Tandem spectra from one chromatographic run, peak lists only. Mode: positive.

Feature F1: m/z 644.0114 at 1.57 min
strong (>30%): 602.023 644.011
medium (5-30%): 455.984 601.945 603.028 617.977 639.967
weak (<5%): 286.935 311.945 457.136 459.073 468.802 518.006 530.236 542.007 582.010 619.969 622.012

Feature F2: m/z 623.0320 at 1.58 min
strong (>30%): 477.988 540.006 558.015 623.032
medium (5-30%): 289.943 331.953 351.959 393.970 413.976 415.971 455.987 457.981 475.993 478.992 541.007
weak (<5%): 287.948 353.955 373.962

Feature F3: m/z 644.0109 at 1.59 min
strong (>30%): 602.023 644.013
medium (5-30%): 247.928 268.993 309.990 409.108 427.958 496.901 497.991 520.001 542.005 582.020 601.949 603.034 604.028 617.962 639.953 641.981

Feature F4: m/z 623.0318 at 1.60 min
strong (>30%): 477.988 540.006 623.032
medium (5-30%): 289.945 331.953 351.959 393.969 413.976 415.972 455.987 457.981 475.992 541.009 558.016
weak (<5%): 287.948 291.939 353.954 559.021

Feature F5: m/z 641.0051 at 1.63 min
strong (>30%): 602.027
medium (5-30%): 495.326 518.011 537.996 540.001 562.003 582.012 601.910 603.032 641.005
weak (<5%): 467.017 583.019 617.971

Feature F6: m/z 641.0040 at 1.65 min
strong (>30%): 602.022
medium (5-30%): 143.114 290.976 377.118 453.991 522.020 541.003 546.067 562.014 582.030 601.971 603.032 617.950 637.978

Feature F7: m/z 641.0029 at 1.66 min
strong (>30%): 602.022
medium (5-30%): 227.104 392.048 414.945 518.003 525.914 538.007 540.010 582.017 603.021 617.969 637.968 640.995
weak (<5%): 242.915 307.987 455.990 560.250 619.936

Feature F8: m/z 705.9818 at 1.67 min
strong (>30%): 644.010 705.980
medium (5-30%): 582.037 602.020 622.035 645.009 685.979
weak (<5%): 264.996 393.983 425.085 427.037 479.120 538.003 576.919 603.017 617.975 659.994 663.066

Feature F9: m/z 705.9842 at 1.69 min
strong (>30%): 602.016 644.005 705.982
medium (5-30%): 208.096 224.005 325.195 397.756 398.184 438.086 603.019 622.058 645.028 665.973 685.981

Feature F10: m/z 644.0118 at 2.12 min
strong (>30%): 602.019 644.016
medium (5-30%): 147.075 228.999 248.984 263.076 291.193 339.122 372.947 393.962 435.985 456.008 457.969 518.015 542.005 582.018 603.029 640.962

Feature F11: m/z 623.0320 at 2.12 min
strong (>30%): 477.989 540.006 623.033
medium (5-30%): 289.943 331.954 351.959 393.971 413.977 415.971 455.986 457.984 475.993 541.010 558.017
weak (<5%): 291.941 353.958 395.967 478.987

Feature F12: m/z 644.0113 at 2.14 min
strong (>30%): 602.016 644.009
medium (5-30%): 176.073 295.009 331.951 336.858 393.970 455.984 480.986 518.981 538.018 540.002 542.006 582.007 603.026 619.943 637.984 639.968

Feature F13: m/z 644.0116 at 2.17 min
strong (>30%): 602.019 644.007
medium (5-30%): 204.974 289.951 291.951 313.198 329.138 455.975 517.967 517.997 562.028 582.027 599.955 601.956 602.893 603.023 639.978 640.966

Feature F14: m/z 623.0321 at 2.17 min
strong (>30%): 477.989 540.006 558.017 623.032
medium (5-30%): 289.944 331.953 351.960 393.969 413.976 415.972 455.988 457.984 475.993 541.008
weak (<5%): 287.950 291.940 353.957 559.021

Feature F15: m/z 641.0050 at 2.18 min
strong (>30%): 602.021
medium (5-30%): 455.981 517.999 540.009 562.007 582.013 603.011 622.026 637.968
weak (<5%): 336.885 347.148 392.945 393.950 457.129 465.130 478.990 537.053 554.033

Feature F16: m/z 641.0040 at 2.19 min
strong (>30%): 602.025
medium (5-30%): 509.709 517.996 540.010 549.114 582.019 601.903 603.024 641.007
weak (<5%): 235.929 401.091 572.859 583.001 631.181

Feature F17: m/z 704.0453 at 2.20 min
strong (>30%): 644.012
medium (5-30%): 109.070 220.089 341.142 361.027 518.014 545.086 582.014 602.033 603.041 622.024 643.954 644.879 645.019 646.033 665.973 677.991
weak (<5%): 686.989

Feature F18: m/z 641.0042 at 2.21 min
strong (>30%): 602.025
medium (5-30%): 165.082 415.901 455.982 518.002 539.999 582.017 603.024 622.035 641.008
weak (<5%): 231.129 270.978 291.007 475.111 502.004 541.004 567.015 604.020

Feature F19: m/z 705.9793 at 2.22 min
strong (>30%): 644.008 705.978
medium (5-30%): 582.025 602.013 622.032 645.020 665.972 685.970
weak (<5%): 371.893 393.968 540.992 578.148

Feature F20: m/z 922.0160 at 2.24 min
strong (>30%): 922.013
medium (5-30%): 301.073 301.121 644.015 790.002
weak (<5%): 235.064 302.078 303.070 303.151 317.049 319.001 322.919 474.919 535.637 677.979 695.957 700.007 743.963

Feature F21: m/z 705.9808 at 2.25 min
strong (>30%): 644.012 705.975
medium (5-30%): 208.888 310.169 333.917 379.003 457.974 520.012 602.026 622.028 642.792 645.010 658.015
weak (<5%): 111.036 603.026 637.972

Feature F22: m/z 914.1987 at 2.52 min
strong (>30%): 293.174
medium (5-30%): 291.156 294.170 296.192 301.080 644.022
weak (<5%): 236.034 292.173 293.227 296.958 297.201 309.894 351.133 437.028 503.580 559.225 875.792 904.810

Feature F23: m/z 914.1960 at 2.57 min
strong (>30%): 293.173
medium (5-30%): 291.153 294.177 295.183 644.018
weak (<5%): 279.087 293.130 296.192 303.072 309.157 313.204 343.922 622.033 625.929 645.021 796.405 812.020

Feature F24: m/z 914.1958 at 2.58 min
strong (>30%): 293.172
medium (5-30%): 293.133 294.179 295.193 644.013
weak (<5%): 279.099 291.150 294.123 297.083 367.142 522.504 580.993 595.976 701.176 720.047 724.518 784.044 786.953

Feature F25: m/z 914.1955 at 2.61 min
strong (>30%): 293.172
medium (5-30%): 291.153 294.176 644.011
weak (<5%): 234.031 277.179 279.099 283.232 293.077 294.240 295.178 622.048 645.002 653.391 669.060 673.141 795.547 910.269

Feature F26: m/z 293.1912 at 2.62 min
strong (>30%): 202.109
medium (5-30%): 102.097 123.120 145.052 203.112 228.125
weak (<5%): 98.981 101.030 124.126 128.107 184.099 184.184 193.136 202.071 219.055 228.106 275.976 291.153

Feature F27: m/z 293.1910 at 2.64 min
strong (>30%): 102.099 123.120 145.053 202.109
medium (5-30%): 193.138 203.112 228.125
weak (<5%): 116.074 124.125 128.114 136.081 203.029 204.116 213.122 229.126 275.166 284.197 291.165

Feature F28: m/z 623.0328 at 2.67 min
strong (>30%): 477.988 540.006 558.017 623.032
medium (5-30%): 289.942 331.952 351.960 393.970 413.976 415.972 455.986 457.982 475.992 478.989 541.009
weak (<5%): 287.947 291.938 333.949

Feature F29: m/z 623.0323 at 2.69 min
strong (>30%): 477.988 540.005 558.016 623.032
medium (5-30%): 289.942 290.928 331.953 351.959 393.970 413.975 415.971 455.986 457.983 475.992 541.008
weak (<5%): 269.937 395.966 478.988

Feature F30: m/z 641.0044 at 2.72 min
strong (>30%): 602.023
medium (5-30%): 130.051 367.052 386.168 457.961 521.997 582.006 601.968 603.023 622.032 631.507 641.001
weak (<5%): 203.034 249.098 297.190 416.154 530.086 623.224

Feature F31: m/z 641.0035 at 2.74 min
strong (>30%): 602.026
medium (5-30%): 132.103 217.117 228.022 251.033 302.227 361.165 391.064 396.985 455.987 507.082 548.102 573.301 582.006 603.022 604.027 637.995 641.006

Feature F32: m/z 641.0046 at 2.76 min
strong (>30%): 602.024
medium (5-30%): 201.028 213.121 233.077 301.050 320.089 338.002 348.142 538.010 540.005 582.029 591.734 601.947 603.015 604.050 622.034
weak (<5%): 276.145 359.091

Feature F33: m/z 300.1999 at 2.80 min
strong (>30%): 159.069 202.109 216.125
medium (5-30%): 115.043 123.121 143.095 143.123 144.084 144.105 145.052 162.081 176.098 189.048 203.115 217.131 227.142 245.149 284.186

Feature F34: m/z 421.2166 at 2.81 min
strong (>30%): 133.054 244.118 262.130
medium (5-30%): 124.123 131.050 144.107 149.076 202.126 216.130 217.163 243.101 251.150 262.085 263.131 313.203 331.199 359.231 421.219

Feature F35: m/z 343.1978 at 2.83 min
strong (>30%): 145.055 202.109
medium (5-30%): 101.028 116.073 123.124 141.036 143.098 146.059 162.075 199.183 203.112 228.128 229.157 235.077 243.152 341.188 341.247 341.272

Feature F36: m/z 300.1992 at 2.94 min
strong (>30%): 102.097 123.121 202.108 216.123
medium (5-30%): 99.052 128.107 145.053 159.066 189.127 193.140 203.110 227.139 228.123 239.090 242.142 245.150
weak (<5%): 143.117 217.131

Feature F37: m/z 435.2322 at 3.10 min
strong (>30%): 133.053 276.143
medium (5-30%): 98.103 115.042 132.069 144.106 202.105 258.135
weak (<5%): 105.076 134.051 178.095 204.103 217.054 230.144 240.125 245.142 277.148 395.434

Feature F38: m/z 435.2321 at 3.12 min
strong (>30%): 133.052 258.132 276.146 277.147
medium (5-30%): 98.103 115.045 144.107 182.925 188.140 192.110 230.133 231.137 243.042 257.150 292.205 330.837 391.054 396.422

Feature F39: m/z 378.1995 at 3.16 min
strong (>30%): 222.076
medium (5-30%): 136.080 167.080 178.053 185.111 204.065 206.085 212.105 229.155 232.101 250.070 257.160 262.123 263.141 264.135 266.076 313.204 331.217

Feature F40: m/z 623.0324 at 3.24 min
strong (>30%): 477.990 540.007 558.017 623.034
medium (5-30%): 289.945 331.955 351.959 393.970 413.977 415.973 455.987 457.984 475.994 541.010
weak (<5%): 329.958 395.967 478.991 559.022

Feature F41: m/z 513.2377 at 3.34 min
strong (>30%): 233.069
medium (5-30%): 197.053 207.093 215.059 234.075 251.079 355.144 373.154
weak (<5%): 118.088 184.075 189.078 216.060 231.060 235.075 252.080 256.085 317.192 357.135

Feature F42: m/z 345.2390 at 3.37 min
strong (>30%): 114.133 233.165
medium (5-30%): 115.136 120.085 175.121 185.104 261.162 271.177 288.210
weak (<5%): 114.106 121.095 137.065 142.087 156.114 234.171 239.153 243.190 262.158

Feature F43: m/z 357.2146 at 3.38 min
strong (>30%): 202.110 216.125
medium (5-30%): 115.046 123.123 145.053 159.067 161.101 187.140 203.117 217.129 228.123 242.137 245.147 247.170 250.157 324.215
weak (<5%): 140.155 251.070

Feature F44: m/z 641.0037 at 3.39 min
strong (>30%): 602.024
medium (5-30%): 223.068 402.183 446.157 540.008 582.032 583.021 603.028 630.966 638.992
weak (<5%): 253.190 255.115 277.188 373.107 455.989 475.714 475.990 561.993

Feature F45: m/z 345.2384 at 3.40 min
strong (>30%): 114.133
medium (5-30%): 115.136 120.085 175.122 185.106 233.166 261.161 271.175 288.203
weak (<5%): 114.092 121.086 142.094 143.092 158.106 209.168 234.172 239.148 284.296

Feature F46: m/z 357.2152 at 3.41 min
strong (>30%): 159.066 202.109 216.125
medium (5-30%): 99.050 115.043 123.121 141.153 143.098 145.057 160.074 176.092 203.115 217.126 218.128 228.130 233.073 245.146 324.216

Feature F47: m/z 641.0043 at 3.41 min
strong (>30%): 602.021
medium (5-30%): 206.106 275.122 290.927 332.959 338.212 348.855 361.102 369.189 383.170 385.163 456.134 540.009 541.018 582.018 601.942 603.026 641.005

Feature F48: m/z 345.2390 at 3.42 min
strong (>30%): 114.133
medium (5-30%): 115.138 120.087 175.121 185.103 233.168 261.159 288.201
weak (<5%): 142.090 143.086 145.064 157.114 158.093 184.076 234.164 235.171 239.149 271.178

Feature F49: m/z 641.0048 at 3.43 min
strong (>30%): 602.024
medium (5-30%): 116.082 120.084 127.009 245.131 251.079 330.147 359.091 360.186 401.479 449.182 509.248 518.002 582.023 603.035 605.789 624.056 639.289

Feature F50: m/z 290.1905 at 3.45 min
strong (>30%): 202.108
medium (5-30%): 102.097 123.121 128.105 144.072 145.051 146.064 157.101 171.079 173.090 179.105 187.120 203.106 227.145 228.125 256.937 284.193 288.190

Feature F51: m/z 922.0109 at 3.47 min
strong (>30%): 922.020
medium (5-30%): 644.016
weak (<5%): 146.058 212.909 299.092 328.008 337.132 338.130 406.126 482.247 591.196 602.301 679.003 680.240 696.952 703.167 824.260

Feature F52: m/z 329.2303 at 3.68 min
strong (>30%): 329.228
medium (5-30%): 123.119 124.096 131.051 133.068 143.089 145.108 159.073 161.128 182.109 202.100 209.136 216.128 224.960 229.091 235.027 247.167 260.133

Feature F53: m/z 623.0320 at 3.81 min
strong (>30%): 477.989 540.006 558.016 623.032
medium (5-30%): 287.949 289.942 290.925 331.952 351.959 393.969 395.966 413.977 415.971 455.986 457.983 475.993 541.008
weak (<5%): 353.954

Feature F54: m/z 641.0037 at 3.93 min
strong (>30%): 602.022 640.996
medium (5-30%): 120.086 131.088 168.003 298.204 329.129 385.121 430.840 441.977 518.000 539.981 549.120 582.031 600.967 603.013 606.174 622.044

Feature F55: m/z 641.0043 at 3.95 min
strong (>30%): 602.023
medium (5-30%): 170.050 193.076 203.065 208.867 249.154 308.991 318.128 323.701 337.217 393.986 405.802 469.943 516.876 538.013 540.008 603.027 622.037

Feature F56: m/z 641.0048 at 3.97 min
strong (>30%): 602.022
medium (5-30%): 126.063 141.117 142.951 216.043 216.127 225.078 269.930 271.972 309.037 337.199 357.177 525.129 565.154 582.016 590.530 603.029 640.995

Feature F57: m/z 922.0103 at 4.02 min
strong (>30%): 922.013
medium (5-30%): 276.066 281.181 371.169 535.287 630.308
weak (<5%): 219.124 257.075 303.131 304.932 320.055 381.030 516.308 535.213 566.934 575.219 713.780 820.240

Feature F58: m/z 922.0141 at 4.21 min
strong (>30%): 922.020
medium (5-30%): 175.115 303.122 303.162 304.127 644.012 696.213 789.979
weak (<5%): 172.062 175.035 252.165 298.167 301.209 473.196 592.065 637.144 754.799 836.311

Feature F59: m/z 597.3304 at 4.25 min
strong (>30%): 261.101 411.203
medium (5-30%): 225.082 243.091 262.106 279.112 412.208 429.217
weak (<5%): 430.220

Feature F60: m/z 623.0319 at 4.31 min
strong (>30%): 477.989 540.006 558.017 623.032
medium (5-30%): 289.944 291.940 331.953 351.961 353.953 393.970 413.977 415.971 455.987 457.983 475.993 478.986 541.009
weak (<5%): 290.928

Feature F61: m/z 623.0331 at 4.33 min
strong (>30%): 477.988 540.006 558.017 623.032
medium (5-30%): 287.947 289.944 331.953 351.959 353.956 393.969 395.967 413.977 415.971 455.987 457.982 475.993 478.987 541.008

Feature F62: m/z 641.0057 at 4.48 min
strong (>30%): 602.018
medium (5-30%): 143.967 159.101 171.082 249.088 263.158 293.163 310.988 395.961 453.032 465.001 501.372 518.006 537.997 540.008 562.019 582.007 603.041

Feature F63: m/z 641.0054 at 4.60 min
strong (>30%): 602.022
medium (5-30%): 177.060 271.103 311.204 313.204 359.145 387.088 402.135 415.967 507.083 517.998 521.007 566.982 583.005 603.026 627.237 631.004 640.998

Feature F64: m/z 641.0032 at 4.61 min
strong (>30%): 602.023
medium (5-30%): 147.049 188.989 196.057 239.144 248.975 258.992 326.241 341.244 345.054 361.236 384.981 435.997 593.310 603.021 622.030 624.329 636.930

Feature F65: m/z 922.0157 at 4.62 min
strong (>30%): 922.018
medium (5-30%): 162.117 177.057 299.053 303.161 303.197 307.151 375.178 415.970 432.170 440.283 553.110 622.022 644.016 667.570 677.950 713.921 825.063

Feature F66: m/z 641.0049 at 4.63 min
strong (>30%): 602.025 603.018
medium (5-30%): 137.059 147.050 158.971 184.072 249.103 250.186 315.107 324.150 486.981 487.012 506.069 530.881 603.238 604.021 617.996 641.005

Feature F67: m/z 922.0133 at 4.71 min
strong (>30%): 922.006
medium (5-30%): 177.057 240.069 305.177 344.984 345.192 383.223 644.017
weak (<5%): 213.004 215.048 231.138 299.127 301.153 512.541 602.018 622.019 654.068 885.234

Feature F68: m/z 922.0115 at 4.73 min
strong (>30%): 922.008
medium (5-30%): 203.077 303.162 305.128
weak (<5%): 183.132 255.127 331.180 409.039 424.161 613.048 618.753 640.620 724.055 730.120 753.043

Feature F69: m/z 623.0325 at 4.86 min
strong (>30%): 477.989 540.007 558.019 623.034
medium (5-30%): 289.944 331.954 351.961 353.955 373.964 393.970 395.966 413.977 415.971 455.987 457.984 475.996 541.010
weak (<5%): 290.926

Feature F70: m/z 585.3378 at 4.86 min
strong (>30%): 216.125
medium (5-30%): 123.119 159.069 176.093 202.110 217.129 324.214 371.211 585.330
weak (<5%): 102.093 115.045 124.126 218.110 218.134 242.139 331.180 372.231 558.026

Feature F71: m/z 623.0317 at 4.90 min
strong (>30%): 477.988 540.006 558.016 623.033
medium (5-30%): 125.996 287.945 289.942 331.953 351.959 393.970 395.965 413.977 415.972 455.987 457.983 475.993 541.008
weak (<5%): 373.965

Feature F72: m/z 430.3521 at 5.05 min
strong (>30%): 353.270 430.351
medium (5-30%): 99.086 111.120 133.070 135.121 136.124 144.105 163.151 179.174 181.161 225.139 244.025 251.239 311.228 331.212 354.265
weak (<5%): 145.065

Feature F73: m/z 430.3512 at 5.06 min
strong (>30%): 353.266 430.350
medium (5-30%): 95.092 97.108 111.088 123.120 133.078 135.121 144.107 149.135 251.239 283.185 297.210 305.131 354.267
weak (<5%): 126.135 181.158 241.141

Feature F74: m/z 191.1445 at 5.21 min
strong (>30%): 107.054 121.068
medium (5-30%): 103.059 108.057 135.084
weak (<5%): 122.072 149.099

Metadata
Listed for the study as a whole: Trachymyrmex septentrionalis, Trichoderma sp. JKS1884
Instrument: maXis
Study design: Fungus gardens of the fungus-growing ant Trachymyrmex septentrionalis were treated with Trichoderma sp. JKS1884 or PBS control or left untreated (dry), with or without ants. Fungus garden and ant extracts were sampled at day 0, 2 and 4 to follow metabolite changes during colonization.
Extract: dichloromethane:methanol 2:1
Treatment: PBS control
Time: day 4
Material: ants
Dataset: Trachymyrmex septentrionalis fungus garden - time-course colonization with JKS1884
